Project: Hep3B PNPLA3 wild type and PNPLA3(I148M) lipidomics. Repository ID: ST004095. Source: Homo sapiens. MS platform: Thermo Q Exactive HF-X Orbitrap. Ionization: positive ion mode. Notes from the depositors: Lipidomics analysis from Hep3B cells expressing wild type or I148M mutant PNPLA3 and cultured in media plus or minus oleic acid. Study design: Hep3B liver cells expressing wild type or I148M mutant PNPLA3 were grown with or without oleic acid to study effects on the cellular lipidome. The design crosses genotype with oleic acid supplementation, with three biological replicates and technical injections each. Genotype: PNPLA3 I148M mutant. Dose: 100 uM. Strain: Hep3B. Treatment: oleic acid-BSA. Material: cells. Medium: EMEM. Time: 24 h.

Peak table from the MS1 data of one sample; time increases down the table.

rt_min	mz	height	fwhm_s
14.34	789.5328	2.2e6	8
14.34	938.6748	1.3e6	7
14.34	1610.2045	9.5e5	9
14.34	872.5666	8.2e5	7
14.34	1636.2200	6.6e5	4
14.34	904.6016	6.4e5	7
14.35	1602.2405	5.0e6	19
14.35	756.6343	2.8e6	6
14.35	1550.2054	1.9e6	12
14.35	858.6682	1.5e6	30
14.35	579.5340	1.4e6	6
14.35	598.5397	1.4e6	6
14.35	339.2892	1.3e6	9
14.35	738.6223	1.0e6	6
14.35	645.5445	9.9e5	10
14.37	833.6507	5.3e6	27
14.37	814.7200	4.2e6	16
14.37	815.6714	3.4e6	5
14.37	788.7740	7.9e5	9
14.37	814.7977	7.6e5	9
14.37	1391.1031	6.6e5	6
14.39	814.7017	4.3e6	6
14.39	1628.2576	2.5e6	8
14.39	214.4713	2.1e6	27
14.39	766.3432	7.4e5	5
14.40	794.5662	4.8e6	8
14.40	1576.2248	4.4e6	22
14.40	1586.2097	4.1e6	6
14.40	821.4711	2.6e6	5
14.40	1544.1597	2.3e6	6
14.40	783.1708	1.6e6	14
14.40	796.1472	1.5e6	14
14.40	762.6808	1.5e6	8
14.40	808.8646	1.4e6	10
14.40	822.4869	1.3e6	8
14.40	788.2137	1.0e6	9
14.40	814.2107	7.8e5	6
14.40	756.4797	7.6e5	6
14.40	859.6711	7.3e5	11
14.41	782.1789	3.2e6	13
14.41	795.1313	3.2e6	14
14.41	807.8732	2.6e6	5
14.41	890.6360	1.8e6	6
14.41	203.6541	1.2e6	18
14.41	813.1161	1.0e6	20
14.41	792.6661	8.2e5	5
14.41	629.5070	6.8e5	6
14.41	203.9054	6.8e5	18
14.41	814.1917	6.5e5	10
14.43	1518.1468	5.2e6	6
14.43	1604.2487	3.0e6	13
14.43	624.5552	1.3e6	10
14.43	1417.1193	9.3e5	7
14.43	789.0356	7.6e5	18
14.45	788.5289	4.1e6	12
14.45	625.5584	1.1e6	6
14.46	789.0143	1.0e6	19
14.46	302.7917	8.3e5	13
14.46	1094.7530	6.2e5	6
14.47	808.6653	4.1e6	8
14.47	789.6855	3.4e6	23
14.47	1508.1609	1.6e6	9
14.47	788.7504	1.5e6	25
14.47	1557.1568	1.5e6	8
14.47	1514.1132	1.4e6	5
14.47	1582.1714	1.2e6	10
14.47	788.4323	6.5e5	19
14.49	752.5700	1.6e6	8
14.49	830.6480	1.3e6	6
14.49	830.5205	7.8e5	8
14.49	791.6665	7.8e5	10
14.49	1612.2175	5.8e5	12
14.50	844.6082	2.1e6	15
14.50	778.5753	2.0e6	7
14.50	740.6405	1.5e6	8
14.50	818.5921	1.5e6	20
14.50	659.5970	1.2e6	7
14.50	203.6594	7.7e5	21
14.52	789.6534	5.0e6	12
14.52	1337.8665	4.6e6	8
14.52	1354.8921	3.1e6	8
14.52	1359.8461	2.9e6	6
14.52	815.6707	2.8e6	12
14.52	789.7038	2.6e6	27
14.52	1568.1629	1.3e6	9
14.52	762.6361	1.3e6	8
14.52	1556.1599	1.2e6	7
14.52	772.6189	1.0e6	13
14.52	681.5812	9.9e5	10
14.52	716.5526	7.5e5	15
14.53	789.0182	1.1e6	12
14.53	872.5673	9.1e5	19
14.55	1610.2064	1.1e6	12
14.55	788.2292	5.2e5	11
14.56	672.5255	1.1e6	232
14.58	824.1064	1.1e6	12
14.58	828.5743	7.2e5	20
14.58	859.6714	6.3e5	20
14.58	873.5734	5.5e5	11
14.59	800.1071	8.6e5	12
